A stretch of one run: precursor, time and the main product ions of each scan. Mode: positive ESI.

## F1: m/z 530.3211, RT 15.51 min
86.097(0.23) 104.107(0.03) 146.982(1.00) 184.073(0.05) 325.273(0.36)
326.277(0.07) 347.255(0.04) 471.248(0.54) 472.251(0.15) 530.322(0.10)

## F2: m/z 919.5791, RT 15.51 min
146.982(0.04) 184.073(0.03) 313.273(1.00) 314.277(0.16) 325.273(0.49)
326.276(0.09)

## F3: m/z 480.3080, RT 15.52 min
58.066(0.50) 76.076(0.04) 95.086(0.03) 325.273(1.00) 326.276(0.25)

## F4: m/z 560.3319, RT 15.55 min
86.097(0.20) 92.106(0.09) 116.107(0.05) 146.981(0.15) 184.073(0.09)
355.283(0.21) 377.265(0.21) 501.258(1.00) 502.260(0.26) 560.335(0.11)

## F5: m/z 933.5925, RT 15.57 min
76.076(0.09) 146.982(0.09) 184.073(0.13) 313.274(0.03) 325.273(1.00)
326.276(0.13) 462.297(0.09) 471.245(0.07) 480.309(0.13) 530.323(0.05)

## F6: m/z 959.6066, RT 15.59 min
76.076(0.10) 104.107(0.05) 146.982(0.03) 184.073(0.19) 325.273(1.00)
326.277(0.20) 462.296(0.08) 471.250(0.06) 480.308(0.17)

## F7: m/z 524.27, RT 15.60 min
86.097(0.11) 146.982(0.26) 181.995(1.00) 184.073(0.55) 185.077(0.16)
186.078(0.24) 449.204(0.72) 450.206(0.15) 467.217(0.20) 524.272(0.16)

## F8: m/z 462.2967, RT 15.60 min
58.066(0.09) 104.107(0.08) 184.073(0.22) 387.225(0.14) 405.237(1.00)
406.240(0.22)

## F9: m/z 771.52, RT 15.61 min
146.981(0.23) 184.073(0.17) 195.003(1.00) 325.273(0.08) 471.248(0.48)
472.249(0.13) 530.321(0.48) 531.323(0.18) 577.518(0.14) 599.501(0.07)

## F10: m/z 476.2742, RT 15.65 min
104.107(0.17) 120.966(0.32) 164.008(0.31) 166.063(0.17) 184.073(0.89)
309.279(0.37) 313.273(0.47) 415.221(0.15) 433.232(1.00) 434.235(0.22)

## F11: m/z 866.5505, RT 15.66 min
86.097(0.16) 146.982(0.51) 184.073(0.05) 325.273(0.16) 347.255(0.04)
471.248(1.00) 472.250(0.22) 530.320(0.63) 531.323(0.16)

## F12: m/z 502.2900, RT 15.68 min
120.966(0.13) 184.073(0.03) 325.273(0.21) 326.276(0.05) 427.221(0.18)
428.224(0.04) 445.232(1.00) 446.235(0.22)

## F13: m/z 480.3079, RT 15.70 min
58.066(0.88) 76.076(0.07) 325.273(1.00) 326.277(0.23)

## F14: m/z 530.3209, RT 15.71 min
86.097(0.23) 146.982(1.00) 325.273(0.36) 326.277(0.09) 347.256(0.04)
471.248(0.58) 472.251(0.15) 530.322(0.11)

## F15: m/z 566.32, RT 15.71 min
86.097(0.14) 104.107(0.62) 146.982(0.35) 184.073(0.05) 361.273(0.05)
383.255(0.16) 384.259(0.03) 507.248(1.00) 508.251(0.31) 566.322(0.14)

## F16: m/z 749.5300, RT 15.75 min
133.086(0.07) 146.982(0.07) 184.073(0.21) 239.237(0.07) 313.273(0.06)
471.247(0.12) 530.322(0.13) 576.505(0.06) 577.518(1.00) 578.521(0.42)

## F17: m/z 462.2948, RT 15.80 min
184.073(0.05) 299.257(0.05) 325.270(0.04) 387.227(0.19) 405.237(1.00)
406.240(0.20)

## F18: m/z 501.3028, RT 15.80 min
120.966(0.04) 184.073(0.02) 313.273(0.02) 325.273(0.08) 347.252(0.01)
359.305(0.03) 427.219(0.04) 445.232(0.28) 501.303(1.00)

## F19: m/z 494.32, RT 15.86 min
72.081(0.14) 104.107(0.04) 170.057(0.48) 184.073(0.29) 325.273(1.00)
326.277(0.24)

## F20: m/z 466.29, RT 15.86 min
168.078(0.13) 311.258(0.05) 313.274(0.03) 325.273(1.00) 326.276(0.24)

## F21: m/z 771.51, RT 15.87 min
146.982(0.13) 195.003(1.00) 459.248(0.10) 471.248(0.17) 518.322(0.11)
530.322(0.19) 531.325(0.06) 577.519(0.13) 578.525(0.05) 599.503(0.06)

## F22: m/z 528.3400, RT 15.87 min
104.108(0.04) 146.982(0.06) 168.078(1.00) 169.082(0.05) 184.073(0.14)
185.077(0.04) 339.288(0.04) 387.289(0.19) 388.294(0.08) 471.247(0.05)

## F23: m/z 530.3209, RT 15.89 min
86.097(0.20) 104.108(0.04) 146.982(1.00) 325.273(0.37) 326.277(0.08)
347.256(0.05) 471.248(0.58) 472.251(0.13) 530.320(0.09)

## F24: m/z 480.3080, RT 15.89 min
58.066(0.63) 76.076(0.05) 95.086(0.03) 325.273(1.00) 326.277(0.24)
339.289(0.05)

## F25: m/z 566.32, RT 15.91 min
86.097(0.14) 104.107(0.57) 146.982(0.43) 184.073(0.09) 361.272(0.06)
383.256(0.16) 507.248(1.00) 508.251(0.28) 549.275(0.05) 566.320(0.16)

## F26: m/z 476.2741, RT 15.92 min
120.966(0.09) 164.008(0.05) 184.073(0.12) 313.273(0.16) 415.221(0.16)
419.253(0.54) 420.256(0.12) 433.232(1.00) 434.235(0.25) 476.270(0.06)

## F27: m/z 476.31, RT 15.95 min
120.966(0.05) 184.073(0.07) 313.274(0.05) 415.221(0.13) 416.223(0.03)
419.253(1.00) 420.256(0.25) 433.232(0.75) 434.235(0.18)

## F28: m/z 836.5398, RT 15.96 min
86.097(0.16) 104.107(0.04) 146.982(0.56) 313.273(0.15) 459.247(1.00)
460.251(0.20) 518.322(0.67) 519.327(0.17)

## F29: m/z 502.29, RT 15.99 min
120.966(0.16) 164.008(0.07) 184.074(0.07) 313.273(0.13) 325.273(0.20)
427.222(0.17) 445.232(1.00) 446.236(0.22) 459.246(0.11) 502.297(0.07)

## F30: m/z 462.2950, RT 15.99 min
92.107(0.04) 184.073(0.04) 325.271(0.04) 387.227(0.17) 405.237(1.00)
406.241(0.24)

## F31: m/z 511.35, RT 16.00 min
86.097(0.04) 104.107(0.12) 105.111(0.04) 184.073(1.00) 185.077(0.46)
186.078(0.37) 339.289(0.12) 492.334(0.04)

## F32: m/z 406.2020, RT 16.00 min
195.091(0.05) 212.118(1.00) 213.121(0.13) 313.143(0.08) 406.202(0.24)

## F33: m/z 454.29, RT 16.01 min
155.010(0.05) 156.042(0.10) 282.278(0.05) 313.273(1.00) 314.276(0.23)

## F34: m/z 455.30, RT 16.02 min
92.100(0.04) 156.042(0.12) 313.273(1.00) 314.276(0.34)

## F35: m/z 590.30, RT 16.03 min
149.023(0.65) 167.034(0.06) 235.096(0.25) 253.107(0.08) 321.169(1.00)
322.172(0.19) 469.185(0.11) 470.188(0.04) 555.258(0.15) 556.261(0.05)

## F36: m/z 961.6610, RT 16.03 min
104.107(0.13) 184.073(1.00) 185.077(0.04) 490.328(0.03) 508.340(0.16)

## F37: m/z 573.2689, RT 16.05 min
69.071(0.12) 149.023(0.82) 167.034(0.13) 184.073(0.39) 185.077(0.13)
186.078(0.09) 235.096(0.25) 253.107(0.14) 321.169(1.00) 322.173(0.18)

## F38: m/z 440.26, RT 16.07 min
76.076(0.04) 105.034(0.05) 123.044(0.05) 129.055(0.07) 147.065(0.06)
191.106(1.00) 192.110(0.13) 215.127(0.16) 301.200(0.08) 405.226(0.13)

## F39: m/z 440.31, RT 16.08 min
105.034(0.05) 123.044(0.04) 129.055(0.07) 147.065(0.05) 191.106(1.00)
192.110(0.13) 215.127(0.16) 301.200(0.08) 405.226(0.12) 406.230(0.04)

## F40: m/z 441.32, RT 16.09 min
105.034(0.06) 123.044(0.05) 129.055(0.08) 147.065(0.06) 191.106(1.00)
192.110(0.19) 215.127(0.16) 301.200(0.08) 405.226(0.11) 406.230(0.04)

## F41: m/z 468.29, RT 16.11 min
313.273(0.43) 314.277(0.09) 327.289(1.00) 328.292(0.25)

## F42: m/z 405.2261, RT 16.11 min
69.070(0.04) 105.034(0.04) 191.106(0.14) 195.092(0.05) 212.118(1.00)
313.144(0.11) 405.223(0.05)

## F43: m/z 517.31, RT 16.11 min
72.080(0.55) 72.085(0.08) 86.096(0.13) 104.106(0.13) 146.982(0.60)
313.273(0.28) 427.221(0.09) 428.224(0.03) 459.248(1.00)

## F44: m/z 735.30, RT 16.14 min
133.086(0.04) 237.010(0.20) 327.288(0.09) 391.014(0.13) 409.023(1.00)
410.026(0.10) 547.474(0.04)

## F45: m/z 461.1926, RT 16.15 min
89.060(0.04) 387.226(0.16) 405.237(1.00)

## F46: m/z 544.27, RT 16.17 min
86.097(0.04) 104.107(0.15) 146.981(0.04) 184.073(1.00) 185.077(0.05)
359.257(0.12) 360.260(0.04) 484.250(0.04)

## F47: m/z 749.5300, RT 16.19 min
109.102(0.05) 133.086(0.04) 184.073(0.13) 239.236(0.07) 265.252(0.06)
530.321(0.04) 549.488(0.04) 576.506(0.04) 577.518(1.00) 578.522(0.41)

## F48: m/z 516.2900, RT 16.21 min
72.081(1.00) 73.085(0.04) 339.250(0.23) 340.253(0.06) 427.221(0.17)
428.226(0.03) 457.232(0.04)

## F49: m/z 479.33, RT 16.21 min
76.076(0.03) 104.107(0.03) 168.078(0.06) 325.273(0.86) 339.289(1.00)
421.258(0.04) 423.377(0.04) 461.429(0.05) 479.336(0.12)

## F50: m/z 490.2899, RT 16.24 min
120.966(0.78) 164.008(0.83) 166.063(0.06) 327.289(1.00) 328.292(0.22)
349.270(0.06) 431.253(0.07) 447.247(0.66) 448.251(0.17) 490.286(0.07)

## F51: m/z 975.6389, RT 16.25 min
86.097(0.03) 104.107(0.12) 184.073(1.00) 185.077(0.05) 490.327(0.04)
508.339(0.18) 509.343(0.04)

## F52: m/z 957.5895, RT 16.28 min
104.107(0.06) 120.966(0.22) 164.008(0.61) 327.289(0.30) 445.231(0.05)
447.247(1.00) 448.252(0.17) 459.248(0.05) 490.289(0.86) 491.291(0.23)

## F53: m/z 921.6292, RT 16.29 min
104.107(0.05) 156.041(0.04) 184.072(0.04) 313.273(0.16) 327.289(0.38)
328.293(0.17) 454.328(1.00) 455.331(0.14) 459.247(0.10) 518.320(0.05)

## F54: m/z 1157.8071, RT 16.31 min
327.288(0.33) 328.291(0.05) 549.487(1.00) 550.490(0.33)

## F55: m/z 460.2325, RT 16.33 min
69.071(0.07) 105.034(0.08) 149.023(0.62) 150.026(0.05) 191.106(1.00)
192.110(0.12) 235.096(0.14) 425.195(0.04)

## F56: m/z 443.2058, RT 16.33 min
69.071(0.12) 105.034(0.16) 123.044(0.05) 149.023(0.74) 150.027(0.06)
191.106(1.00) 192.110(0.13) 235.096(0.11)

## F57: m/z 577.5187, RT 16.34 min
57.071(0.28) 69.071(0.24) 71.086(0.23) 73.029(1.00) 81.070(0.32)
83.086(0.38) 95.086(0.58) 97.102(0.28) 109.101(0.31) 577.518(0.53)

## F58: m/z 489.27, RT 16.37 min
120.959(0.06) 120.969(0.35) 149.026(0.17) 164.011(0.60) 166.066(0.04)
191.109(0.26) 235.096(0.06) 327.289(0.69) 349.271(0.06) 447.247(1.00)

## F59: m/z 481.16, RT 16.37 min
104.107(0.16) 184.073(1.00) 313.273(0.04) 325.273(0.34) 326.277(0.11)
339.289(0.30) 340.292(0.11) 464.314(0.05) 481.161(0.09)

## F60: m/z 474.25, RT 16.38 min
149.023(0.70) 150.026(0.06) 191.106(1.00) 192.109(0.10) 201.113(0.05)
235.096(0.15) 313.273(0.07) 413.242(0.05) 425.195(0.06) 431.252(0.21)

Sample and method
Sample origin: Theonella swinhoei
Acquired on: Q Exactive
Preparation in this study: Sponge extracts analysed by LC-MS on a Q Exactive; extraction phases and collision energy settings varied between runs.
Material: sponge tissue
Project: Theonella swinhoei (white chemotype)
